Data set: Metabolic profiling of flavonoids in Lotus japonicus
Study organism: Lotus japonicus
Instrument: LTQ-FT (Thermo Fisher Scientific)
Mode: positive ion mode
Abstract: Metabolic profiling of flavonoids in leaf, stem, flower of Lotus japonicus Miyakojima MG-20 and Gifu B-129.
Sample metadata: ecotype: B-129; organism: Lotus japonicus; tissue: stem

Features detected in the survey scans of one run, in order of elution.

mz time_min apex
688.2419 43.17 1.3e4
235.1803 43.19 2.6e4
309.9975 43.19 2.0e4
1206.5881 43.21 1.4e4
304.6406 43.21 9.5e3
405.2080 43.21 8.9e3
665.2814 43.22 3.0e4
681.2762 43.22 9.1e3
967.3102 43.24 2.0e4
842.3069 43.24 1.4e4
483.6726 43.24 1.4e4
433.1128 43.24 1.0e4
1043.3945 43.26 1.1e4
989.3253 43.27 3.5e4
1026.4678 43.27 1.3e4
1042.3909 43.31 2.2e4
1047.3460 43.31 1.3e4
308.0005 43.36 2.1e4
449.1078 43.37 1.8e4
452.2406 43.37 1.0e4
876.3277 43.39 1.7e4
881.2829 43.39 9.4e3
271.1878 43.42 3.7e4
858.2812 43.42 2.1e4
929.4796 43.45 9.0e3
271.1879 43.47 3.2e4
249.2059 43.47 2.1e4
1102.5541 43.49 3.3e4
1092.0229 43.49 1.8e4
1073.5524 43.49 1.7e4
1305.4713 43.49 1.7e4
380.0321 43.49 1.6e4
1100.0754 43.49 9.9e3
735.1445 43.49 9.8e3
546.0333 43.49 9.3e3
238.0762 43.49 9.1e3
633.3998 43.50 3.0e4
457.3677 43.50 2.8e4
751.1171 43.50 2.5e4
753.4785 43.50 2.2e4
